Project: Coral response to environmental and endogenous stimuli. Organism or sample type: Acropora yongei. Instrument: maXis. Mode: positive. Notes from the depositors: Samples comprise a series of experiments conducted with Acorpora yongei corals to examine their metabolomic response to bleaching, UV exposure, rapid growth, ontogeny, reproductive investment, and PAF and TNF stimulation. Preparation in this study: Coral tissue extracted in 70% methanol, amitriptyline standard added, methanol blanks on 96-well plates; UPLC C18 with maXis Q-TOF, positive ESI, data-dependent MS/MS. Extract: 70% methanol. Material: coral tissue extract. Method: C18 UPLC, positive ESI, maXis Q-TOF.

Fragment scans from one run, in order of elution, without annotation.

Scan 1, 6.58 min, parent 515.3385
strong (>30%): 104.107 107.965 125.098 132.100 140.105 159.117 184.078 189.011 195.039 203.048 219.205 230.047 233.048 241.181 247.161 255.079 288.114 321.196 334.888 335.854 373.920 377.268 399.177 415.317 418.980 422.294 436.845 457.288

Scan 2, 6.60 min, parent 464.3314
strong (>30%): 292.299 310.311 390.274
medium (5-30%): 110.093 127.078 155.009 169.045 173.022 208.212 242.999 253.208 264.264 273.173 290.288 293.302 301.098 305.211 311.310 317.941 319.237 335.151 375.213 379.835 391.283 392.080 421.322 446.306 447.312

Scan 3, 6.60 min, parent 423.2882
strong (>30%): 281.168 335.179 389.263
medium (5-30%): 109.098 121.069 123.043 139.987 143.082 153.090 184.070 201.005 201.171 205.907 223.026 235.131 289.187 291.231 293.232 307.224 309.124 318.175 321.392 336.183 361.268 369.252 390.267 403.292 406.271

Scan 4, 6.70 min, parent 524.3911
strong (>30%): 184.073
medium (5-30%): 121.064 123.043 123.083 124.998 179.063 181.031 185.073 186.073 195.000 207.136 253.106 265.135 266.153 280.157 282.069 292.145 300.917 310.160 337.892 338.284 341.302 382.126 389.876 400.833 401.064 492.323 506.331

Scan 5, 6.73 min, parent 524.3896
strong (>30%): 184.073
medium (5-30%): 98.981 104.107 110.104 132.985 135.082 185.078 193.196 211.134 237.183 261.219 262.933 275.134 289.217 291.190 327.194 341.160 341.193 341.298 347.263 353.844 354.312 371.162 405.288 429.304 465.267 490.330 521.281

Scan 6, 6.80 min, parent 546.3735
strong (>30%): 487.276
medium (5-30%): 104.106 105.107 184.075 270.317 341.301 443.252 488.282 489.286
weak (<5%): 53.038 92.105 108.983 146.983 186.135 226.939 227.194 275.117 342.311 363.292 366.914 376.178 401.219 409.228 435.133 445.305 461.265 495.268 505.149

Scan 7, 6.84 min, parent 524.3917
strong (>30%): 184.074
medium (5-30%): 104.106 124.999 185.076 258.110 341.306 342.312 506.359
weak (<5%): 106.113 155.010 173.021 186.080 507.364

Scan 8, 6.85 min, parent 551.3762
strong (>30%): 184.072
medium (5-30%): 107.969 122.067 175.073 177.032 185.081 262.185 270.323 277.178 279.190 293.130 302.142 307.151 321.172 341.312 354.144 361.307 366.260 367.315 461.267 463.266 481.828 487.234 489.292 503.288 504.284 548.328 548.403

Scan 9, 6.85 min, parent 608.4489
strong (>30%): 184.074
medium (5-30%): 103.078 136.932 147.963 162.139 183.854 185.080 187.080 213.071 256.905 270.994 284.066 305.257 335.130 389.850 397.257 409.471 433.265 435.824 460.280 469.044 482.359 483.244 506.293 513.280 605.411 606.318 606.438

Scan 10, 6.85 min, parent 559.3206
strong (>30%): 195.005 559.319
medium (5-30%): 123.026 123.116 135.114 149.095 177.114 179.072 184.073 193.036 197.007 213.161 217.193 223.089 233.106 239.162 252.901 319.135 320.071 335.203 365.299 367.301 380.884 413.225 429.879 481.256 513.262 557.383

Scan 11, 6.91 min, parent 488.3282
strong (>30%): 176.993 445.267 446.269
medium (5-30%): 97.025 120.964 194.999 294.321 365.302 366.306 401.160 427.257
weak (<5%): 115.036 121.099 145.996 161.921 177.995 203.995 210.972 216.902 219.103 247.199 365.027 367.327 403.324 445.357 447.270 480.229 485.320

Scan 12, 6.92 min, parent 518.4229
strong (>30%): 104.104 132.100
medium (5-30%): 97.068 158.961 167.978 173.085 178.101 184.075 210.975 229.034 235.128 301.136 331.228 333.201 334.114 342.301 357.285 371.795 390.372 406.780 427.237 458.360 460.335 471.231 477.355 500.349 510.276 516.295

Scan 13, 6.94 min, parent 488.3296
strong (>30%): 176.991 445.269 446.270
medium (5-30%): 120.966 145.995 195.006 296.334 365.299 427.257 430.263 447.272
weak (<5%): 135.001 136.936 161.999 192.961 196.951 204.044 228.983 294.307 295.321 300.949 312.324 314.882 366.312 398.983 461.240 463.277 479.257

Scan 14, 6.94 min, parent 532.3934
strong (>30%): 104.106 473.300
medium (5-30%): 146.981 316.013 346.244 474.301 475.300
weak (<5%): 104.139 105.110 205.990 206.044 218.979 221.119 251.125 297.926 328.885 335.249 342.131 371.239 385.195 429.275 445.260 452.782 463.427 466.057 473.168 473.409 509.301

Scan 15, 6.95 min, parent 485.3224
strong (>30%): 445.267
medium (5-30%): 195.002 427.255 461.231
weak (<5%): 97.064 145.997 163.032 176.994 184.059 193.157 220.034 225.108 246.986 295.321 311.181 312.324 339.097 365.144 394.341 443.028 446.273 449.042 453.439 466.323 483.256

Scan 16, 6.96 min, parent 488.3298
strong (>30%): 176.992 445.269
medium (5-30%): 120.964 145.997 195.002 446.271
weak (<5%): 177.018 312.330 365.301 447.276

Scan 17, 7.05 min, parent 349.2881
strong (>30%): 123.080 179.143
medium (5-30%): 109.064 123.116 137.097 180.147 247.208 293.211 294.221
weak (<5%): 109.097 111.083 121.098 124.082 131.087 133.104 135.080 147.115 165.124 175.146 181.150 193.157

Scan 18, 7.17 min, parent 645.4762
strong (>30%): 104.104 184.071 307.126 323.909 367.194 367.285 371.262 401.962 442.199 476.847 549.195
medium (5-30%): 149.093 178.103 220.936 222.127 415.164 417.190 426.189 451.277 454.784 500.478 515.138 565.261 581.242 588.336 601.144 638.834 643.415

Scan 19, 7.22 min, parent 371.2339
strong (>30%): 245.116
medium (5-30%): 93.067 107.080 112.114 113.993 119.067 119.087 121.097 123.118 131.085 135.077 145.101 161.089 177.820 195.112 205.086 213.122 230.036 244.167 245.182 246.115 248.945 261.046 263.173 266.151 272.895 275.197 285.154

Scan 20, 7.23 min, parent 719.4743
strong (>30%): 245.115 371.182 371.219 372.223
medium (5-30%): 107.966 164.086 183.059 184.071 191.067 203.110 204.044 204.112 213.126 215.106 225.127 231.142 246.122 327.188 353.211 358.016 369.215 369.253 372.188 373.215 379.162 389.281 407.886 464.358

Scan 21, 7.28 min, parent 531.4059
strong (>30%): 107.086 140.147 183.064 201.165 208.948 277.112 279.129 315.091 317.132 321.092 321.167 327.918 351.206 357.251 377.013 385.203 387.213 393.228 445.255 450.837 455.212 457.367 473.337 475.361 476.260 493.340 508.968 529.347

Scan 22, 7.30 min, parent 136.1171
strong (>30%): 120.080 121.086 134.096
medium (5-30%): 91.054 93.069 95.060 105.059 107.068 121.983 122.092 122.111 122.126 123.074 132.082 134.075

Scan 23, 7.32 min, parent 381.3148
strong (>30%): 119.081 133.099 137.134 179.142 293.214 303.264 349.274
medium (5-30%): 95.085 109.102 123.081 123.117 125.097 135.080 153.128 161.131 175.148 177.129 181.119 182.126 191.143 199.148 233.191 285.271 304.270 321.274 322.281 331.266 350.277

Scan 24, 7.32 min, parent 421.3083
strong (>30%): 403.282 404.284
medium (5-30%): 125.098 135.052 141.087 143.082 148.045 149.025 159.039 163.146 165.046 167.064 191.083 225.082 230.933 240.925 242.915 309.895 332.195 333.196 343.097 349.191 353.199 376.279 385.246 385.276 403.196 405.295

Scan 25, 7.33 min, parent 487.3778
strong (>30%): 347.018 349.243 353.213 367.195 368.191 385.206 397.232 403.272 445.276 465.185
medium (5-30%): 121.102 167.113 206.882 211.126 226.077 254.927 304.888 308.135 311.164 320.882 333.150 335.242 355.219 375.014 385.262 404.288 422.806 485.096

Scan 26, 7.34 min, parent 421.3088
strong (>30%): 403.278 404.282
medium (5-30%): 133.065 148.954 149.021 152.893 155.012 161.099 163.019 179.149 195.098 205.117 211.152 215.100 237.085 245.104 252.129 263.123 290.871 293.283 309.121 329.838 332.196 333.201 349.213 375.284 385.282 405.286

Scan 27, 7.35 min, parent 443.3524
strong (>30%): 130.998 131.039 132.011 158.959 160.935 165.022 167.102 177.085 179.066 194.029 199.150 218.790 238.958 245.041 259.908 262.178 267.226 294.856 310.845 323.920 334.270 343.163 349.150 353.223 357.228 425.252 441.209 441.287

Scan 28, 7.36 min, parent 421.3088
strong (>30%): 403.279 404.285
medium (5-30%): 97.097 99.078 109.066 111.115 131.082 147.043 149.014 150.130 161.096 179.141 188.031 203.135 249.230 264.863 282.916 301.257 332.201 333.198 336.314 353.223 359.259 363.253 367.194 385.270 386.266 405.276

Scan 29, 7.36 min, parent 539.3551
strong (>30%): 367.319 368.325
medium (5-30%): 106.067 107.970 111.116 123.114 124.118 149.129 163.149 173.025 192.179 192.952 219.129 291.217 338.244 345.282 351.250 353.213 356.316 375.863 388.350 389.853 400.897 401.258 407.809 449.182 471.901 537.292

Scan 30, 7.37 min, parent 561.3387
strong (>30%): 195.003 367.320
medium (5-30%): 97.099 129.087 133.104 135.002 139.113 176.990 193.080 196.000 209.079 226.910 251.170 256.933 282.909 283.150 293.286 309.177 324.092 339.236 357.255 368.328 371.170 388.307 389.303 499.121 559.324 559.371
